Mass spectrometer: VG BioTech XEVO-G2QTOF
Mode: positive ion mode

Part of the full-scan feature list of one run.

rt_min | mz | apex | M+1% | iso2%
0.85 | 158.961 | 4.4e2 | - | -
0.85 | 192.056 | 6.8e2 | - | -
0.85 | 130.526 | 6.4e2 | - | -
0.85 | 143.050 | 5.4e2 | - | -
0.85 | 102.053 | 3.4e2 | - | -
0.85 | 211.550 | 3.2e2 | - | -
0.85 | 281.071 | 4.2e2 | - | -
0.85 | 116.035 | 5.7e2 | - | -
0.85 | 185.024 | 4.1e2 | - | -
0.85 | 110.071 | 3.7e2 | - | -
0.85 | 88.040 | 3.6e2 | - | -
0.86 | 279.991 | 3.5e2 | - | -
0.86 | 383.079 | 4.6e2 | - | -
0.86 | 286.140 | 5.7e2 | - | -
0.86 | 195.978 | 5.7e2 | - | -
0.86 | 280.995 | 4.1e2 | - | -
0.86 | 105.113 | 3.6e2 | - | -
0.86 | 462.183 | 3.2e2 | - | -
0.86 | 130.523 | 3.2e2 | - | -
0.87 | 254.016 | 5.2e2 | - | -
0.87 | 365.103 | 3.8e2 | - | -
0.87 | 319.587 | 3.4e2 | - | -
0.87 | 131.130 | 6.1e2 | - | -
0.87 | 216.066 | 6.7e2 | - | -
0.88 | 169.047 | 5.7e2 | - | -
0.88 | 106.048 | 4.1e2 | - | -
0.88 | 140.545 | 3.9e2 | - | -
0.88 | 261.930 | 3.7e2 | - | -
0.88 | 230.577 | 6.0e2 | - | -
0.88 | 366.075 | 4.3e2 | - | -
0.88 | 253.570 | 4.8e2 | - | -
0.88 | 110.011 | 4.6e2 | - | -
0.88 | 216.061 | 5.6e2 | - | -
0.88 | 109.030 | 3.9e2 | - | -
0.88 | 239.067 | 3.7e2 | - | -
0.88 | 537.200 | 3.2e2 | - | -
0.88 | 443.107 | 6.3e2 | - | -
0.88 | 184.074 | 6.3e2 | - | -
0.88 | 191.039 | 3.8e2 | - | -
0.89 | 131.035 | 4.0e2 | - | -
0.89 | 277.587 | 3.2e2 | - | -
0.89 | 269.093 | 5.0e2 | 45 | -
0.89 | 294.004 | 4.6e2 | - | -
0.89 | 132.054 | 3.9e2 | - | -
0.89 | 216.066 | 3.7e2 | - | -
0.89 | 366.072 | 6.1e2 | - | -
0.89 | 222.060 | 4.9e2 | - | -
0.89 | 410.981 | 4.6e2 | - | -
0.89 | 148.532 | 3.8e2 | - | -
0.89 | 482.128 | 3.3e2 | - | -
0.89 | 159.077 | 5.2e2 | - | -
0.89 | 150.066 | 3.7e2 | - | -
0.90 | 186.016 | 3.5e2 | - | -
0.90 | 189.158 | 4.7e2 | - | -
0.90 | 85.029 | 4.0e2 | - | -
0.90 | 410.986 | 3.5e2 | - | -
0.90 | 223.972 | 6.8e2 | - | -
0.91 | 118.086 | 4.4e2 | - | -
0.91 | 127.040 | 4.5e2 | - | -
0.93 | 143.082 | 4.8e2 | - | -
0.93 | 203.151 | 5.8e2 | - | -
0.94 | 285.012 | 4.4e2 | - | -
0.94 | 85.029 | 3.4e2 | - | -
0.95 | 399.103 | 5.4e2 | - | -
0.95 | 217.015 | 3.8e2 | - | -
0.95 | 147.077 | 4.1e2 | - | -
0.95 | 296.064 | 4.0e2 | - | -
0.96 | 138.053 | 3.6e2 | - | -
0.96 | 384.147 | 3.4e2 | - | -
0.96 | 154.027 | 4.3e2 | - | -
0.96 | 399.101 | 7.5e2 | - | -
0.96 | 400.114 | 7.2e2 | - | -
0.96 | 293.063 | 6.6e2 | - | -
0.96 | 514.175 | 5.4e2 | 37 | -
0.96 | 399.118 | 4.2e2 | - | -
0.96 | 439.141 | 6.0e2 | - | -
0.97 | 514.170 | 6.4e2 | - | -
0.97 | 723.194 | 5.6e2 | 27 | -
0.97 | 71.070 | 4.5e2 | - | -
0.97 | 621.238 | 4.0e2 | - | -
0.97 | 255.109 | 4.0e2 | - | -
0.98 | 271.085 | 4.0e2 | - | -
0.98 | 247.053 | 4.2e2 | - | -
0.98 | 533.657 | 3.8e2 | - | -
0.98 | 504.193 | 4.1e2 | - | -
0.98 | 800.299 | 7.0e2 | - | -
0.98 | 462.182 | 4.4e2 | - | -
0.99 | 539.104 | 4.0e2 | - | -
0.99 | 883.263 | 3.8e2 | - | -
0.99 | 712.198 | 7.1e2 | 60 | -
0.99 | 523.183 | 4.8e2 | - | -
0.99 | 241.070 | 4.4e2 | - | -
0.99 | 397.036 | 3.7e2 | - | -
0.99 | 115.040 | 6.5e2 | - | -
0.99 | 523.194 | 5.2e2 | - | -
0.99 | 558.088 | 5.0e2 | 30 | -
0.99 | 204.087 | 4.5e2 | - | -
0.99 | 361.134 | 4.7e2 | - | -
0.99 | 490.171 | 3.5e2 | - | -
0.99 | 116.040 | 3.4e2 | - | -
0.99 | 344.085 | 6.9e2 | - | -
0.99 | 685.242 | 5.6e2 | - | -
0.99 | 525.660 | 3.4e2 | - | -
0.99 | 229.070 | 3.2e2 | - | -
0.99 | 505.177 | 7.0e2 | - | -
0.99 | 118.033 | 5.2e2 | - | -
0.99 | 86.034 | 3.3e2 | - | -
1.00 | 576.098 | 6.6e2 | 39 | -
1.00 | 223.059 | 4.9e2 | - | -
1.00 | 253.071 | 4.5e2 | - | -
1.00 | 259.083 | 4.9e2 | - | -
1.00 | 116.050 | 3.3e2 | - | -
1.00 | 875.773 | 3.3e2 | - | -
1.00 | 883.245 | 4.9e2 | 56 | -
1.00 | 256.079 | 4.3e2 | - | -
1.00 | 704.723 | 4.0e2 | - | -
1.00 | 383.070 | 6.1e2 | - | -
1.00 | 558.084 | 5.8e2 | - | -
1.00 | 553.120 | 5.1e2 | - | -
1.00 | 177.041 | 4.0e2 | - | -
1.00 | 124.040 | 6.2e2 | - | -
1.00 | 245.114 | 4.8e2 | - | -
1.00 | 217.122 | 4.0e2 | - | -
1.00 | 523.175 | 3.5e2 | - | -
1.01 | 326.121 | 6.2e2 | - | -
1.01 | 490.179 | 3.8e2 | - | -
1.01 | 739.158 | 6.5e2 | - | -
1.01 | 525.168 | 4.9e2 | - | -
1.01 | 545.136 | 3.4e2 | - | -
1.01 | 544.140 | 3.3e2 | - | -
1.01 | 525.162 | 6.2e2 | - | -
1.01 | 558.094 | 4.0e2 | - | -
1.01 | 354.106 | 4.5e2 | - | -
1.01 | 175.024 | 3.3e2 | - | -
1.01 | 247.056 | 3.2e2 | - | -
1.01 | 414.045 | 4.7e2 | - | -
1.02 | 173.094 | 3.7e2 | - | -
1.02 | 335.068 | 3.5e2 | - | -
1.02 | 542.138 | 3.3e2 | - | -
1.02 | 696.728 | 3.3e2 | - | -
1.02 | 120.067 | 4.4e2 | - | -
1.02 | 455.117 | 5.1e2 | - | -
1.02 | 360.147 | 3.3e2 | - | -
1.03 | 354.111 | 5.3e2 | - | -
1.03 | 620.246 | 4.6e2 | - | -
1.03 | 244.092 | 3.8e2 | - | -
1.03 | 175.027 | 3.5e2 | - | -
1.03 | 738.145 | 5.0e2 | - | -
1.03 | 397.048 | 4.3e2 | - | -
1.03 | 620.238 | 3.4e2 | - | -
1.03 | 147.078 | 3.3e2 | - | -
1.03 | 358.097 | 4.0e2 | - | -
1.03 | 119.091 | 5.8e2 | - | -
1.04 | 397.043 | 6.5e2 | - | -
1.04 | 182.031 | 4.5e2 | - | -
1.04 | 541.135 | 3.7e2 | - | -
1.04 | 247.059 | 3.3e2 | - | -
1.05 | 306.003 | 3.9e2 | - | -
1.05 | 622.247 | 3.6e2 | - | -
1.05 | 281.071 | 3.6e2 | - | -
1.05 | 119.088 | 3.5e2 | - | -
1.08 | 306.001 | 3.9e2 | - | -
1.08 | 383.075 | 6.8e2 | - | -
1.09 | 287.050 | 4.1e2 | - | -
1.09 | 531.065 | 4.1e2 | - | -
1.09 | 163.058 | 3.6e2 | - | -
1.09 | 171.151 | 3.4e2 | - | -
1.09 | 172.978 | 5.8e2 | - | -
1.09 | 289.062 | 3.3e2 | - | -
1.09 | 382.087 | 5.0e2 | - | -
1.09 | 397.047 | 3.4e2 | 38 | -
1.09 | 276.994 | 3.2e2 | - | -
1.10 | 368.002 | 4.9e2 | - | -
1.10 | 362.098 | 6.4e2 | - | -
1.10 | 128.949 | 3.9e2 | - | -
1.11 | 306.003 | 5.1e2 | - | -
1.11 | 157.014 | 3.8e2 | - | -
1.11 | 130.051 | 4.4e2 | - | -
1.11 | 382.082 | 3.7e2 | - | -
1.11 | 362.093 | 4.3e2 | - | -
1.11 | 85.031 | 5.4e2 | - | -
1.11 | 172.975 | 3.7e2 | - | -
1.12 | 119.089 | 4.6e2 | - | -
1.12 | 397.045 | 3.4e2 | - | -
1.13 | 113.964 | 6.5e2 | - | -
1.13 | 324.970 | 3.2e2 | - | -
1.13 | 157.010 | 4.0e2 | - | -
1.13 | 321.959 | 3.9e2 | - | -
1.13 | 143.950 | 3.5e2 | - | -
1.14 | 247.962 | 4.0e2 | - | -
1.14 | 233.946 | 3.7e2 | - | -
1.14 | 531.064 | 5.5e2 | - | -
1.14 | 397.037 | 3.2e2 | 43 | -
1.15 | 130.967 | 4.9e2 | - | -
1.15 | 157.013 | 3.9e2 | - | -
1.15 | 233.944 | 3.7e2 | - | -
1.15 | 182.987 | 3.2e2 | - | -
1.16 | 172.978 | 5.3e2 | - | -
1.16 | 143.955 | 3.8e2 | - | -
1.16 | 397.047 | 3.2e2 | - | -
1.16 | 233.949 | 5.4e2 | - | -
1.16 | 231.970 | 5.1e2 | - | -
1.16 | 70.068 | 3.5e2 | - | -
1.16 | 187.942 | 5.6e2 | - | -
1.16 | 189.957 | 4.8e2 | - | -
1.17 | 321.965 | 5.2e2 | - | -
1.17 | 258.114 | 4.0e2 | - | -
1.17 | 233.946 | 4.6e2 | - | -
1.17 | 184.978 | 4.4e2 | - | -
1.17 | 247.966 | 3.3e2 | - | -
1.17 | 531.061 | 3.3e2 | - | -
1.17 | 154.004 | 3.9e2 | - | -
1.17 | 229.975 | 7.1e2 | - | -
1.17 | 229.953 | 3.5e2 | - | -
1.18 | 248.969 | 4.3e2 | - | -
1.19 | 70.067 | 4.5e2 | - | -
1.19 | 182.030 | 3.3e2 | - | -
1.19 | 157.017 | 4.3e2 | - | -
1.19 | 365.108 | 5.9e2 | - | -
1.19 | 189.956 | 4.4e2 | - | -
1.20 | 143.957 | 3.5e2 | - | -
1.20 | 233.948 | 3.8e2 | - | -
1.20 | 154.968 | 3.3e2 | - | -
1.20 | 460.204 | 5.2e2 | - | -
1.20 | 171.150 | 3.3e2 | - | -
1.21 | 215.017 | 3.8e2 | - | -
1.21 | 230.990 | 3.6e2 | - | -
1.21 | 96.962 | 3.8e2 | - | -
1.21 | 275.994 | 4.6e2 | - | -
1.22 | 182.983 | 3.4e2 | - | -
1.23 | 119.091 | 5.7e2 | - | -
1.23 | 189.953 | 3.3e2 | - | -
1.25 | 182.031 | 6.4e2 | - | -
1.25 | 344.085 | 4.1e2 | - | -
1.27 | 229.975 | 4.2e2 | - | -
1.27 | 97.969 | 3.4e2 | - | -
1.27 | 186.957 | 7.0e2 | - | -
1.27 | 72.083 | 6.3e2 | - | -
1.28 | 308.094 | 4.2e2 | 22 | -
1.29 | 189.959 | 3.7e2 | - | -
1.29 | 175.025 | 3.7e2 | - | -
1.29 | 131.033 | 3.4e2 | - | -
1.30 | 182.985 | 4.1e2 | - | -
1.30 | 275.995 | 3.5e2 | - | -
1.30 | 279.097 | 3.3e2 | - | -
1.30 | 145.931 | 3.3e2 | - | -
1.30 | 169.035 | 3.3e2 | - | -
1.30 | 117.071 | 3.2e2 | - | -
1.30 | 163.940 | 3.4e2 | - | -
1.32 | 158.003 | 3.2e2 | - | -
1.32 | 182.986 | 3.5e2 | - | -
1.32 | 186.959 | 4.7e2 | - | -
1.32 | 143.959 | 6.4e2 | - | -
1.32 | 184.987 | 4.1e2 | - | -
1.33 | 139.965 | 3.6e2 | - | -
1.34 | 97.970 | 3.3e2 | - | -
1.34 | 118.084 | 3.9e2 | - | -
1.35 | 186.957 | 6.5e2 | - | -
1.35 | 135.947 | 4.9e2 | - | -
1.35 | 117.074 | 4.7e2 | - | -
1.36 | 162.024 | 3.3e2 | - | -
1.36 | 396.994 | 3.5e2 | - | -
1.37 | 309.099 | 3.8e2 | - | -
1.37 | 344.087 | 6.3e2 | - | -
1.38 | 118.944 | 3.3e2 | - | -
1.38 | 182.985 | 3.5e2 | - | -
1.39 | 118.033 | 5.5e2 | - | -
1.39 | 344.083 | 6.4e2 | - | -
1.40 | 159.970 | 3.5e2 | 17 | -
1.40 | 205.989 | 4.6e2 | - | -
1.41 | 144.959 | 3.6e2 | - | -
1.42 | 185.985 | 4.5e2 | - | -
1.42 | 177.992 | 4.2e2 | - | -
1.42 | 309.098 | 7.4e2 | - | -
1.42 | 310.093 | 5.2e2 | - | -
1.42 | 190.965 | 7.5e2 | - | -
1.42 | 161.962 | 4.9e2 | - | -
1.43 | 189.958 | 5.7e2 | - | -
1.43 | 144.959 | 3.6e2 | - | -
1.44 | 196.048 | 4.5e2 | - | -
1.44 | 128.952 | 7.5e2 | - | -
1.45 | 186.958 | 5.8e2 | - | -
1.45 | 96.963 | 5.0e2 | - | -
1.45 | 184.986 | 3.3e2 | - | -
1.46 | 169.037 | 6.7e2 | - | -
1.49 | 143.960 | 4.6e2 | - | -
1.49 | 310.088 | 4.6e2 | - | -
1.50 | 310.093 | 4.6e2 | - | -
1.50 | 96.962 | 3.8e2 | - | -
1.50 | 143.960 | 5.7e2 | 18 | -
1.51 | 158.001 | 3.5e2 | - | -
1.51 | 182.986 | 4.4e2 | - | -
1.52 | 130.967 | 7.5e2 | - | -
1.52 | 142.963 | 3.5e2 | - | -
1.54 | 310.087 | 6.9e2 | - | -
1.54 | 180.053 | 4.4e2 | - | -
1.56 | 117.936 | 3.9e2 | - | -
1.56 | 97.970 | 3.5e2 | - | -
1.56 | 150.056 | 4.0e2 | - | -
1.56 | 231.100 | 3.9e2 | - | -
1.56 | 182.985 | 4.2e2 | - | -
1.57 | 310.087 | 6.0e2 | - | -
1.57 | 159.967 | 4.1e2 | - | -
1.57 | 145.955 | 3.2e2 | - | -
1.60 | 182.987 | 4.7e2 | - | -
1.60 | 142.961 | 3.7e2 | - | -
1.60 | 143.960 | 5.7e2 | - | -
1.62 | 163.941 | 4.6e2 | - | -
1.62 | 491.975 | 3.3e2 | - | -
1.62 | 118.944 | 3.4e2 | - | -
1.63 | 139.963 | 3.5e2 | - | -
1.65 | 97.968 | 3.8e2 | - | -
1.65 | 197.053 | 3.2e2 | - | -
1.67 | 411.009 | 6.6e2 | - | -
1.67 | 182.986 | 3.4e2 | - | -
1.67 | 161.970 | 3.3e2 | - | -
1.68 | 159.968 | 3.7e2 | - | -
1.68 | 411.011 | 7.4e2 | - | -
1.68 | 198.046 | 3.8e2 | - | -
1.68 | 184.988 | 3.4e2 | - | -
1.68 | 118.944 | 3.4e2 | - | -
1.68 | 130.969 | 5.0e2 | - | -
1.69 | 411.020 | 3.3e2 | - | -
1.69 | 97.969 | 3.5e2 | - | -
1.70 | 143.962 | 5.2e2 | - | -
1.70 | 117.935 | 4.6e2 | 16 | -
1.70 | 491.970 | 3.2e2 | 18 | -
1.70 | 139.964 | 3.7e2 | - | -
1.70 | 145.955 | 3.7e2 | - | -
1.71 | 163.941 | 4.5e2 | - | -
1.72 | 182.986 | 3.8e2 | - | -
1.72 | 143.957 | 4.6e2 | - | -
1.72 | 186.957 | 7.0e2 | - | -
1.73 | 396.053 | 3.8e2 | - | -
1.74 | 380.080 | 6.8e2 | - | -
1.74 | 256.965 | 5.3e2 | - | -
1.74 | 249.968 | 5.2e2 | - | -
1.74 | 361.098 | 3.3e2 | - | -
1.74 | 930.015 | 3.3e2 | - | -
1.75 | 129.058 | 4.5e2 | - | -
1.75 | 308.089 | 3.9e2 | - | -
1.75 | 178.036 | 3.3e2 | - | -
1.75 | 256.962 | 7.3e2 | - | -
1.75 | 276.004 | 5.1e2 | - | -
1.75 | 929.018 | 3.9e2 | - | -
1.75 | 213.121 | 3.8e2 | - | -
1.76 | 87.027 | 6.9e2 | - | -
1.76 | 380.084 | 6.5e2 | - | -
1.76 | 438.058 | 5.4e2 | 21 | -
1.76 | 98.062 | 5.1e2 | - | -
1.76 | 403.161 | 4.4e2 | - | -
1.76 | 227.103 | 3.2e2 | - | -
1.77 | 298.012 | 3.5e2 | - | -
1.77 | 491.981 | 6.3e2 | 19 | 35
1.77 | 117.019 | 4.7e2 | - | -
1.77 | 256.126 | 3.2e2 | - | -
1.77 | 396.055 | 6.3e2 | - | -
1.77 | 298.018 | 4.4e2 | - | -
1.77 | 229.974 | 4.0e2 | - | -
1.77 | 412.016 | 7.0e2 | 16 | -
1.77 | 161.093 | 3.5e2 | - | -
1.77 | 303.945 | 3.5e2 | - | -
1.78 | 303.953 | 5.7e2 | - | -
1.78 | 312.132 | 5.0e2 | - | -
1.78 | 491.976 | 6.1e2 | - | -
1.78 | 285.943 | 6.0e2 | - | -
1.78 | 205.952 | 3.4e2 | - | -
1.78 | 227.103 | 3.4e2 | - | -
1.78 | 261.097 | 5.2e2 | - | -
1.78 | 233.116 | 3.6e2 | - | -
1.79 | 127.040 | 3.4e2 | - | -
1.79 | 213.966 | 4.5e2 | - | -
1.79 | 254.991 | 3.6e2 | - | -
1.79 | 215.935 | 3.6e2 | - | -
1.79 | 241.157 | 4.8e2 | - | -
1.79 | 261.094 | 4.0e2 | - | -
1.80 | 360.101 | 3.6e2 | - | -
1.80 | 308.091 | 3.5e2 | - | -
1.80 | 252.993 | 4.8e2 | - | -
1.80 | 214.128 | 6.0e2 | - | -
1.81 | 130.965 | 6.6e2 | 12 | -
1.82 | 110.021 | 3.4e2 | - | -
1.82 | 97.028 | 3.8e2 | - | -
1.83 | 166.072 | 7.5e2 | - | -
1.83 | 163.060 | 3.4e2 | - | -
1.83 | 378.024 | 5.2e2 | - | -
1.83 | 256.997 | 4.4e2 | - | -
1.83 | 291.104 | 5.6e2 | - | -
1.83 | 236.061 | 3.5e2 | - | -
1.83 | 185.964 | 3.4e2 | - | -
1.83 | 228.078 | 3.7e2 | - | -
1.83 | 340.109 | 3.6e2 | - | -
1.83 | 358.098 | 6.1e2 | 17 | -
1.83 | 228.076 | 5.3e2 | - | -
1.83 | 257.000 | 5.3e2 | - | -
1.83 | 379.028 | 3.9e2 | - | -
1.83 | 277.001 | 3.2e2 | - | -
1.84 | 197.961 | 3.4e2 | - | -
1.85 | 241.157 | 4.0e2 | - | -
1.85 | 471.111 | 3.9e2 | - | -
